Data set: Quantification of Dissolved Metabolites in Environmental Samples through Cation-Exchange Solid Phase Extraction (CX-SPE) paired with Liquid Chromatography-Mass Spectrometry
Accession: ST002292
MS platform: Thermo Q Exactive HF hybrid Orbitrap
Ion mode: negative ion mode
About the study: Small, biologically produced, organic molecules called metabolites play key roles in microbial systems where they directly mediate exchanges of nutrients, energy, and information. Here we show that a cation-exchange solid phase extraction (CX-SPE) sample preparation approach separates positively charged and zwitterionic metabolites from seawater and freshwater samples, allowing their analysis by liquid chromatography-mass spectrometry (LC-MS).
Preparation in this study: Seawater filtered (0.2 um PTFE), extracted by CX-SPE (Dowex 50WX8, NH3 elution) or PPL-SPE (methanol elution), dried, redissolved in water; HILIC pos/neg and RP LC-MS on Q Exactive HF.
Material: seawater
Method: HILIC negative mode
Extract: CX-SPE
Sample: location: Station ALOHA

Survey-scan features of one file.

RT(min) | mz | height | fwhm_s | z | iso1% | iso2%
1.66 | 137.011 | 2.2e5 | 5 | - | - | -
1.66 | 241.087 | 2.1e5 | 13 | - | - | -
1.66 | 198.019 | 2.1e5 | 5 | - | - | -
1.66 | 381.204 | 1.8e5 | 55 | - | - | -
1.66 | 185.097 | 1.4e5 | 13 | - | - | -
1.66 | 61.027 | 1.4e5 | 11 | - | - | -
1.66 | 223.098 | 1.4e5 | 14 | - | - | -
1.66 | 189.128 | 1.3e5 | 11 | - | - | -
1.66 | 268.083 | 1.2e5 | 11 | - | - | -
1.66 | 161.097 | 1.2e5 | 18 | - | - | -
1.66 | 259.062 | 1.1e5 | 19 | - | - | -
1.66 | 265.018 | 1.1e5 | 9 | - | - | -
1.66 | 223.134 | 1.0e5 | 8 | - | - | -
1.66 | 237.149 | 9.0e4 | 7 | - | - | -
1.66 | 267.124 | 8.8e4 | 15 | - | - | -
1.66 | 261.023 | 7.8e4 | 5 | - | - | -
1.66 | 144.975 | 7.5e4 | 18 | - | - | -
1.67 | 108.021 | 2.2e5 | 10 | - | - | -
1.67 | 169.123 | 1.7e5 | 9 | - | - | -
1.67 | 227.093 | 1.4e5 | 5 | - | - | -
1.67 | 206.163 | 1.3e5 | 46 | - | - | -
1.67 | 84.008 | 1.3e5 | 181 | - | - | -
1.67 | 147.081 | 1.2e5 | 22 | - | - | -
1.67 | 139.076 | 1.2e5 | 11 | - | - | -
1.67 | 71.013 | 1.2e5 | 7 | - | - | -
1.67 | 175.112 | 8.8e4 | 12 | - | - | -
1.67 | 181.050 | 7.7e4 | 5 | - | - | -
1.67 | 279.067 | 7.7e4 | 9 | - | - | -
1.69 | 249.077 | 2.3e5 | 18 | - | - | -
1.69 | 187.076 | 1.5e5 | 19 | - | - | -
1.69 | 225.113 | 1.5e5 | 11 | - | - | -
1.69 | 153.091 | 1.2e5 | 15 | - | - | -
1.69 | 191.053 | 1.2e5 | 7 | - | - | -
1.69 | 122.024 | 1.1e5 | 10 | - | - | -
1.69 | 209.082 | 1.1e5 | 30 | - | - | -
1.69 | 225.077 | 1.0e5 | 16 | - | - | -
1.69 | 289.182 | 1.0e5 | 17 | - | - | -
1.69 | 61.036 | 9.9e4 | 17 | - | - | -
1.69 | 149.009 | 8.8e4 | 5 | - | - | -
1.69 | 149.097 | 5.7e4 | 15 | - | - | -
1.70 | 287.002 | 2.1e5 | 6 | - | - | -
1.70 | 230.013 | 2.0e5 | 6 | - | - | -
1.70 | 67.029 | 2.0e5 | 13 | - | - | -
1.70 | 164.035 | 1.9e5 | 8 | - | - | -
1.70 | 473.283 | 9.8e4 | 32 | - | - | -
1.70 | 328.156 | 6.9e4 | 18 | - | - | -
1.70 | 136.891 | 6.3e4 | 5 | - | - | -
1.72 | 197.028 | 2.1e5 | 7 | - | - | -
1.72 | 345.044 | 1.4e5 | 12 | - | - | -
1.72 | 340.065 | 1.3e5 | 7 | - | - | -
1.72 | 199.076 | 1.2e5 | 12 | - | - | -
1.72 | 191.002 | 1.2e5 | 4 | - | - | -
1.72 | 181.086 | 1.1e5 | 36 | - | - | -
1.72 | 221.118 | 1.0e5 | 6 | - | - | -
1.72 | 103.039 | 1.0e5 | 5 | - | - | -
1.72 | 229.145 | 8.6e4 | 13 | - | - | -
1.72 | 378.146 | 8.5e4 | 15 | - | - | -
1.72 | 195.102 | 8.2e4 | 15 | - | - | -
1.73 | 231.992 | 2.7e5 | 7 | - | - | -
1.73 | 227.071 | 1.7e5 | 19 | - | - | -
1.73 | 188.093 | 1.2e5 | 9 | - | - | -
1.73 | 112.998 | 1.2e5 | 29 | - | - | -
1.73 | 248.093 | 7.4e4 | 12 | - | - | -
1.73 | 95.975 | 7.3e4 | 74 | - | - | -
1.73 | 168.066 | 6.9e4 | 5 | - | - | -
1.73 | 179.107 | 6.4e4 | 7 | - | - | -
1.75 | 168.103 | 2.4e5 | 7 | - | - | -
1.75 | 189.055 | 2.0e5 | 11 | - | - | -
1.75 | 197.060 | 7.5e4 | 8 | - | - | -
1.75 | 173.097 | 7.3e4 | 7 | - | - | -
1.77 | 156.996 | 1.6e5 | 10 | - | - | -
1.77 | 206.090 | 9.4e4 | 10 | - | - | -
1.77 | 167.034 | 9.0e4 | 6 | - | - | -
1.77 | 197.118 | 8.2e4 | 12 | - | - | -
1.78 | 242.176 | 3.1e5 | 10 | - | - | -
1.78 | 241.046 | 2.8e5 | 7 | - | - | -
1.78 | 201.113 | 1.4e5 | 12 | - | - | -
1.78 | 170.118 | 5.7e4 | 4 | - | - | -
1.80 | 61.002 | 2.9e5 | 3 | - | - | -
1.80 | 151.039 | 2.6e5 | 7 | - | - | -
1.80 | 155.107 | 1.5e5 | 14 | - | - | -
1.80 | 181.065 | 1.4e5 | 6 | - | - | -
1.80 | 226.036 | 1.3e5 | 7 | - | - | -
1.80 | 239.093 | 8.9e4 | 15 | - | - | -
1.80 | 298.922 | 7.1e4 | 5 | - | - | -
1.80 | 137.060 | 5.7e4 | 16 | - | - | -
1.80 | 147.019 | 5.2e4 | 9 | - | - | -
1.81 | 191.035 | 2.6e5 | 7 | - | - | -
1.81 | 161.060 | 2.1e5 | 10 | - | - | -
1.81 | 145.123 | 1.5e5 | 9 | - | - | -
1.81 | 251.002 | 1.3e5 | 6 | - | - | -
1.81 | 153.001 | 1.2e5 | 6 | - | - | -
1.81 | 141.055 | 1.1e5 | 10 | - | - | -
1.81 | 213.113 | 1.0e5 | 19 | - | - | -
1.81 | 167.071 | 9.1e4 | 19 | - | - | -
1.81 | 165.092 | 6.8e4 | 23 | - | - | -
1.81 | 119.049 | 6.2e4 | 4 | - | - | -
1.81 | 127.014 | 5.6e4 | 7 | - | - | -
1.81 | 137.096 | 4.4e4 | 8 | - | - | -
1.83 | 182.991 | 1.1e5 | 6 | - | - | -
1.83 | 343.213 | 9.2e4 | 14 | - | - | -
1.83 | 202.087 | 4.5e4 | 11 | - | - | -
1.84 | 229.054 | 1.5e5 | 6 | - | - | -
1.84 | 185.061 | 1.1e5 | 8 | - | - | -
1.84 | 170.028 | 1.0e5 | 13 | - | - | -
1.84 | 219.012 | 8.3e4 | 6 | - | - | -
1.84 | 212.006 | 7.4e4 | 5 | - | - | -
1.84 | 206.082 | 6.6e4 | 6 | - | - | -
1.84 | 124.039 | 6.6e4 | 8 | - | - | -
1.84 | 179.057 | 6.5e4 | 6 | - | - | -
1.86 | 99.019 | 2.3e5 | 17 | - | - | -
1.86 | 187.040 | 2.3e5 | 7 | - | - | -
1.86 | 161.046 | 1.6e5 | 20 | - | - | -
1.86 | 98.035 | 9.3e4 | 16 | - | - | -
1.86 | 92.032 | 8.8e4 | 21 | - | - | -
1.86 | 135.030 | 8.3e4 | 19 | - | - | -
1.86 | 84.044 | 7.4e4 | 9 | - | - | -
1.86 | 148.040 | 7.1e4 | 7 | - | - | -
1.86 | 127.050 | 6.9e4 | 76 | - | - | -
1.86 | 138.030 | 6.9e4 | 5 | - | - | -
1.86 | 149.083 | 6.8e4 | 8 | - | - | -
1.86 | 139.050 | 6.6e4 | 28 | - | - | -
1.86 | 329.140 | 6.4e4 | 11 | - | - | -
1.86 | 312.012 | 5.3e4 | 12 | - | - | -
1.86 | 220.098 | 4.8e4 | 12 | - | - | -
1.87 | 93.008 | 2.9e5 | 6 | - | - | -
1.87 | 198.078 | 2.6e5 | 17 | - | - | -
1.87 | 232.968 | 2.5e5 | 6 | - | - | -
1.87 | 121.040 | 2.1e5 | 9 | - | - | -
1.87 | 107.049 | 1.7e5 | 11 | - | - | -
1.87 | 174.078 | 1.6e5 | 9 | - | - | -
1.87 | 183.067 | 1.6e5 | 20 | - | - | -
1.87 | 133.040 | 1.3e5 | 14 | - | - | -
1.87 | 272.019 | 1.2e5 | 32 | - | - | -
1.87 | 110.043 | 1.1e5 | 15 | - | - | -
1.87 | 115.029 | 1.1e5 | 7 | - | - | -
1.87 | 120.019 | 1.0e5 | 17 | - | - | -
1.87 | 234.965 | 8.6e4 | 5 | - | - | -
1.87 | 117.019 | 7.7e4 | 12 | - | - | -
1.87 | 176.057 | 7.3e4 | 13 | - | - | -
1.87 | 137.046 | 7.1e4 | 7 | - | - | -
1.87 | 194.009 | 6.8e4 | 6 | - | - | -
1.87 | 151.051 | 6.7e4 | 6 | - | - | -
1.87 | 123.019 | 6.4e4 | 7 | - | - | -
1.87 | 226.073 | 5.9e4 | 6 | - | - | -
1.87 | 91.039 | 5.9e4 | 6 | - | - | -
1.87 | 96.969 | 5.6e4 | 7 | - | - | -
1.89 | 185.027 | 2.5e5 | 9 | - | - | -
1.89 | 185.064 | 2.0e5 | 6 | - | - | -
1.89 | 189.022 | 1.9e5 | 10 | - | - | -
1.89 | 187.062 | 1.6e5 | 75 | - | - | -
1.89 | 113.035 | 1.4e5 | 26 | - | - | -
1.89 | 165.030 | 1.3e5 | 7 | - | - | -
1.89 | 172.105 | 1.3e5 | 13 | - | - | -
1.89 | 311.035 | 1.0e5 | 6 | - | - | -
1.89 | 169.032 | 9.7e4 | 7 | - | - | -
1.89 | 296.143 | 8.4e4 | 11 | - | - | -
1.89 | 300.182 | 7.8e4 | 5 | - | - | -
1.89 | 232.098 | 4.5e4 | 9 | - | - | -
1.91 | 112.985 | 2.2e5 | 7 | - | - | -
1.91 | 197.986 | 1.1e5 | 11 | - | - | -
1.91 | 228.161 | 1.1e5 | 8 | - | - | -
1.91 | 231.008 | 8.5e4 | 4 | - | - | -
1.91 | 201.056 | 8.0e4 | 10 | - | - | -
1.91 | 132.867 | 8.0e4 | 25 | - | - | -
1.91 | 154.947 | 7.7e4 | 19 | - | - | -
1.91 | 132.988 | 6.7e4 | 6 | - | - | -
1.91 | 208.934 | 5.1e4 | 4 | - | - | -
1.92 | 217.042 | 1.3e5 | 6 | - | - | -
1.92 | 126.055 | 5.9e4 | 9 | - | - | -
1.92 | 184.109 | 5.8e4 | 4 | - | - | -
1.92 | 153.001 | 4.6e4 | 6 | - | - | -
1.94 | 269.013 | 1.4e5 | 6 | - | - | -
1.94 | 173.060 | 1.3e5 | 7 | - | - | -
1.94 | 212.986 | 1.1e5 | 6 | - | - | -
1.94 | 225.113 | 5.5e4 | 4 | - | - | -
1.95 | 182.046 | 1.8e5 | 10 | - | - | -
1.95 | 179.107 | 1.3e5 | 6 | - | - | -
1.95 | 233.155 | 6.5e4 | 20 | - | - | -
1.95 | 277.055 | 4.7e4 | 5 | - | - | -
1.97 | 154.087 | 3.2e5 | 6 | - | - | -
1.97 | 211.007 | 2.3e5 | 6 | - | - | -
1.97 | 155.071 | 2.2e5 | 8 | - | - | -
1.97 | 175.006 | 2.2e5 | 6 | - | - | -
1.97 | 175.040 | 1.3e5 | 12 | - | - | -
1.97 | 141.091 | 1.2e5 | 27 | - | - | -
1.97 | 169.014 | 1.2e5 | 7 | - | - | -
1.97 | 265.148 | 8.5e4 | 32 | - | - | -
1.97 | 514.325 | 7.3e4 | 5 | - | - | -
1.97 | 175.097 | 6.5e4 | 4 | - | - | -
1.97 | 281.161 | 6.5e4 | 6 | - | - | -
1.97 | 281.249 | 5.9e4 | 5 | - | - | -
1.97 | 120.045 | 4.6e4 | 5 | - | - | -
1.98 | 148.070 | 2.7e5 | 8 | - | - | -
1.98 | 146.024 | 2.4e5 | 11 | - | - | -
1.98 | 176.986 | 9.6e4 | 4 | - | - | -
1.98 | 372.973 | 7.5e4 | 5 | - | - | -
1.98 | 141.018 | 7.4e4 | 8 | - | - | -
1.98 | 127.039 | 6.8e4 | 11 | - | - | -
1.98 | 158.126 | 5.8e4 | 15 | - | - | -
2.00 | 269.083 | 2.4e5 | 11 | - | - | -
2.00 | 61.115 | 2.0e5 | 6 | - | - | -
2.00 | 101.023 | 1.8e5 | 7 | - | - | -
2.00 | 122.024 | 1.7e5 | 10 | - | - | -
2.00 | 314.050 | 1.3e5 | 10 | - | - | -
2.00 | 155.035 | 1.3e5 | 8 | - | - | -
2.00 | 211.073 | 1.0e5 | 5 | - | - | -
2.00 | 136.039 | 9.7e4 | 6 | - | - | -
2.00 | 174.067 | 9.6e4 | 13 | - | - | -
2.00 | 153.055 | 8.8e4 | 9 | - | - | -
2.00 | 251.105 | 8.6e4 | 19 | - | - | -
2.00 | 420.141 | 7.8e4 | 9 | - | - | -
2.00 | 117.055 | 4.9e4 | 8 | - | - | -
2.01 | 108.056 | 3.1e5 | 19 | - | - | -
2.01 | 220.989 | 3.0e5 | 6 | - | - | -
2.01 | 162.067 | 3.0e5 | 11 | - | - | -
2.01 | 116.024 | 2.8e5 | 8 | - | - | -
2.01 | 67.029 | 2.3e5 | 7 | - | - | -
2.01 | 421.004 | 2.1e5 | 5 | - | - | -
2.01 | 111.019 | 1.5e5 | 17 | - | - | -
2.01 | 306.086 | 1.5e5 | 6 | - | - | -
2.01 | 260.982 | 1.1e5 | 5 | - | - | -
2.01 | 108.039 | 9.7e4 | 12 | - | - | -
2.01 | 306.076 | 9.0e4 | 5 | - | - | -
2.01 | 146.046 | 6.9e4 | 21 | - | - | -
2.01 | 303.034 | 5.7e4 | 6 | - | - | -
2.03 | 457.076 | 2.7e5 | 5 | - | - | -
2.03 | 129.055 | 2.5e5 | 7 | - | - | -
2.03 | 149.024 | 2.3e5 | 5 | - | - | -
2.03 | 210.078 | 1.8e5 | 13 | - | - | -
2.03 | 160.062 | 1.4e5 | 10 | - | - | -
2.03 | 107.037 | 1.3e5 | 8 | - | - | -
2.03 | 271.134 | 1.3e5 | 6 | - | - | -
2.03 | 191.094 | 1.3e5 | 8 | - | - | -
2.03 | 188.057 | 1.3e5 | 14 | - | - | -
2.03 | 125.035 | 1.3e5 | 10 | - | - | -
2.03 | 79.029 | 1.3e5 | 6 | - | - | -
2.03 | 158.047 | 1.2e5 | 8 | - | - | -
2.03 | 134.059 | 1.2e5 | 12 | - | - | -
2.03 | 158.072 | 1.1e5 | 12 | - | - | -
2.03 | 94.040 | 1.1e5 | 24 | - | - | -
2.03 | 92.026 | 1.0e5 | 12 | - | - | -
2.03 | 142.040 | 9.3e4 | 15 | - | - | -
2.03 | 237.090 | 8.8e4 | 29 | - | - | -
2.03 | 84.044 | 8.0e4 | 13 | - | - | -
2.03 | 157.012 | 7.8e4 | 29 | - | - | -
2.03 | 240.088 | 7.1e4 | 23 | - | - | -
2.03 | 96.044 | 4.9e4 | 14 | - | - | -
2.03 | 101.035 | 4.7e4 | 5 | - | - | -
2.04 | 651.345 | 2.7e5 | 7 | 1 | 37 | -
2.04 | 239.140 | 1.6e5 | 17 | - | - | -
2.04 | 179.034 | 1.4e5 | 6 | - | - | -
2.04 | 189.113 | 1.4e5 | 7 | - | - | -
2.04 | 61.027 | 1.1e5 | 20 | - | - | -
2.04 | 339.201 | 1.1e5 | 28 | - | - | -
2.04 | 388.052 | 1.0e5 | 5 | - | - | -
2.04 | 153.006 | 8.0e4 | 6 | - | - | -
2.04 | 91.039 | 5.5e4 | 16 | - | - | -
2.04 | 188.071 | 5.2e4 | 11 | - | - | -
2.06 | 134.072 | 3.2e5 | 6 | - | - | -
2.06 | 184.062 | 2.2e5 | 18 | - | - | -
2.06 | 199.097 | 2.1e5 | 22 | - | - | -
2.06 | 173.046 | 1.9e5 | 9 | - | - | -
2.06 | 202.073 | 1.7e5 | 14 | - | - | -
2.06 | 200.094 | 1.6e5 | 12 | - | - | -
2.06 | 119.024 | 1.6e5 | 12 | - | - | -
2.06 | 146.035 | 1.5e5 | 9 | - | - | -
2.06 | 109.051 | 1.5e5 | 6 | - | - | -
2.06 | 164.082 | 1.2e5 | 15 | - | - | -
2.06 | 165.078 | 1.2e5 | 19 | - | - | -
2.06 | 112.039 | 1.1e5 | 7 | - | - | -
2.06 | 117.045 | 1.1e5 | 24 | - | - | -
2.06 | 84.019 | 1.0e5 | 19 | - | - | -
2.06 | 147.031 | 9.4e4 | 9 | - | - | -
2.06 | 117.020 | 8.1e4 | 6 | - | - | -
2.06 | 95.060 | 7.9e4 | 17 | - | - | -
2.06 | 165.040 | 7.7e4 | 11 | - | - | -
2.06 | 122.071 | 7.7e4 | 17 | - | - | -
2.06 | 93.045 | 7.6e4 | 9 | - | - | -
2.06 | 513.331 | 7.6e4 | 9 | - | - | -
2.06 | 84.027 | 7.5e4 | 17 | - | - | -
2.06 | 237.135 | 7.4e4 | 8 | - | - | -
2.06 | 271.044 | 7.4e4 | 6 | - | - | -
2.06 | 149.083 | 6.8e4 | 10 | - | - | -
2.06 | 176.094 | 6.6e4 | 8 | - | - | -
2.06 | 151.062 | 6.0e4 | 18 | - | - | -
2.06 | 303.124 | 4.7e4 | 6 | - | - | -
2.07 | 139.016 | 3.3e5 | 6 | - | - | -
2.07 | 177.078 | 3.0e5 | 18 | - | - | -
2.07 | 212.020 | 2.7e5 | 7 | - | - | -
2.07 | 451.330 | 2.6e5 | 14 | 1 | 34 | -
2.07 | 146.072 | 2.5e5 | 19 | - | - | -
2.07 | 89.013 | 1.8e5 | 13 | - | - | -
2.07 | 135.056 | 1.7e5 | 8 | - | - | -
2.07 | 193.017 | 1.6e5 | 5 | - | - | -
2.07 | 216.089 | 1.5e5 | 20 | - | - | -
2.07 | 154.014 | 1.4e5 | 7 | - | - | -
2.07 | 228.089 | 1.0e5 | 19 | - | - | -
2.07 | 148.062 | 1.0e5 | 7 | - | - | -
2.07 | 169.052 | 7.5e4 | 13 | - | - | -
2.07 | 155.017 | 6.7e4 | 5 | - | - | -
2.07 | 200.173 | 5.6e4 | 29 | - | - | -
2.07 | 125.899 | 4.9e4 | 21 | - | - | -
2.09 | 182.013 | 3.2e5 | 6 | - | - | -
2.09 | 215.997 | 1.9e5 | 4 | - | - | -
2.09 | 229.018 | 1.7e5 | 10 | - | - | -
2.09 | 487.307 | 1.5e5 | 15 | - | - | -
2.09 | 227.214 | 1.2e5 | 8 | - | - | -
2.09 | 197.006 | 1.2e5 | 9 | - | - | -
2.09 | 514.326 | 1.1e5 | 6 | - | - | -
2.09 | 542.716 | 9.6e4 | 5 | - | - | -
2.09 | 190.050 | 6.9e4 | 25 | - | - | -
2.10 | 131.070 | 3.2e5 | 7 | - | - | -
2.10 | 172.991 | 2.2e5 | 7 | - | - | -
2.10 | 304.065 | 1.3e5 | 7 | - | - | -
2.10 | 147.044 | 1.2e5 | 13 | - | - | -
2.10 | 167.107 | 1.1e5 | 8 | - | - | -
2.10 | 150.001 | 8.9e4 | 9 | - | - | -
2.10 | 217.017 | 8.3e4 | 11 | - | - | -
2.10 | 148.112 | 7.5e4 | 7 | - | - | -
2.10 | 134.864 | 7.4e4 | 10 | - | - | -
2.12 | 133.065 | 3.0e5 | 7 | - | - | -
2.12 | 228.034 | 2.3e5 | 6 | - | - | -
2.12 | 182.020 | 9.6e4 | 6 | - | - | -
2.12 | 145.029 | 8.0e4 | 8 | - | - | -
2.12 | 328.156 | 6.7e4 | 7 | - | - | -
2.14 | 125.006 | 1.7e5 | 8 | - | - | -
2.14 | 214.145 | 1.5e5 | 7 | - | - | -
2.14 | 61.998 | 1.1e5 | 10 | - | - | -
2.14 | 234.077 | 9.8e4 | 25 | - | - | -
2.14 | 152.022 | 9.8e4 | 4 | - | - | -
2.14 | 358.958 | 7.2e4 | 7 | - | - | -
2.14 | 165.963 | 6.2e4 | 4 | - | - | -
2.15 | 168.103 | 3.2e5 | 6 | - | - | -
2.15 | 235.061 | 3.1e5 | 8 | - | - | -
2.15 | 196.025 | 2.6e5 | 7 | - | - | -
2.15 | 119.049 | 2.5e5 | 5 | - | - | -
2.15 | 637.329 | 2.5e5 | 8 | - | - | -
2.15 | 61.115 | 1.5e5 | 11 | - | - | -
2.15 | 396.080 | 1.2e5 | 7 | - | - | -
2.15 | 219.057 | 1.0e5 | 10 | - | - | -
2.15 | 336.402 | 9.0e4 | 6 | - | - | -
2.15 | 61.036 | 9.0e4 | 14 | - | - | -
2.15 | 120.045 | 6.1e4 | 11 | - | - | -
2.15 | 266.068 | 6.0e4 | 9 | - | - | -
2.15 | 107.049 | 5.9e4 | 7 | - | - | -
2.15 | 188.986 | 5.2e4 | 5 | - | - | -
2.15 | 339.905 | 4.8e4 | 9 | - | - | -
2.17 | 210.041 | 2.4e5 | 14 | - | - | -
2.17 | 110.024 | 1.7e5 | 37 | - | - | -
2.17 | 137.060 | 1.1e5 | 12 | - | - | -
2.17 | 218.551 | 8.6e4 | 9 | - | - | -
2.17 | 115.003 | 6.9e4 | 30 | - | - | -
2.17 | 147.019 | 6.4e4 | 18 | - | - | -
2.17 | 101.035 | 4.4e4 | 7 | - | - | -
2.18 | 151.039 | 2.7e5 | 10 | - | - | -
2.18 | 151.092 | 1.4e5 | 6 | - | - | -
2.18 | 136.016 | 9.5e4 | 5 | - | - | -
2.18 | 257.013 | 7.0e4 | 4 | - | - | -
2.18 | 117.034 | 5.3e4 | 7 | - | - | -
2.20 | 217.108 | 1.3e5 | 10 | - | - | -
2.20 | 140.071 | 1.1e5 | 39 | - | - | -
2.20 | 128.034 | 9.8e4 | 38 | - | - | -
2.20 | 227.209 | 7.6e4 | 12 | - | - | -
2.20 | 126.030 | 6.6e4 | 5 | - | - | -
2.20 | 141.019 | 6.4e4 | 9 | - | - | -
2.20 | 235.098 | 5.9e4 | 16 | - | - | -
2.21 | 100.960 | 7.5e4 | 8 | - | - | -
2.21 | 238.128 | 7.3e4 | 32 | - | - | -
2.21 | 124.039 | 4.9e4 | 8 | - | - | -
2.21 | 144.045 | 4.7e4 | 8 | - | - | -
2.23 | 195.506 | 1.8e5 | 6 | - | - | -
2.23 | 174.970 | 1.5e5 | 6 | - | - | -
2.23 | 74.990 | 1.4e5 | 5 | - | - | -
2.23 | 303.034 | 1.1e5 | 5 | - | - | -
2.23 | 218.547 | 1.1e5 | 6 | - | - | -
2.23 | 152.071 | 9.6e4 | 31 | - | - | -
2.23 | 236.093 | 8.1e4 | 12 | - | - | -
2.23 | 151.076 | 7.5e4 | 8 | - | - | -
2.23 | 229.050 | 7.4e4 | 4 | - | - | -
2.25 | 119.049 | 2.9e5 | 4 | - | - | -
2.25 | 136.040 | 2.8e5 | 7 | - | - | -
2.25 | 185.082 | 2.6e5 | 13 | - | - | -
2.25 | 153.981 | 2.5e5 | 9 | - | - | -
2.25 | 201.113 | 2.4e5 | 6 | - | - | -
2.25 | 166.081 | 2.1e5 | 4 | - | - | -
2.25 | 115.039 | 1.9e5 | 6 | - | - | -
2.25 | 155.071 | 1.8e5 | 8 | - | - | -
2.25 | 167.071 | 1.7e5 | 5 | - | - | -
2.25 | 385.094 | 1.5e5 | 5 | - | - | -
2.25 | 222.077 | 1.5e5 | 8 | - | - | -
2.25 | 215.092 | 1.5e5 | 7 | - | - | -
2.25 | 174.055 | 1.4e5 | 8 | - | - | -
2.25 | 139.092 | 1.4e5 | 4 | - | - | -
2.25 | 127.076 | 1.2e5 | 10 | - | - | -
2.25 | 179.034 | 1.2e5 | 6 | - | - | -
2.25 | 269.082 | 1.2e5 | 4 | - | - | -
2.25 | 160.076 | 1.1e5 | 12 | - | - | -
2.25 | 217.060 | 1.1e5 | 3 | - | - | -
2.25 | 242.013 | 1.1e5 | 6 | - | - | -
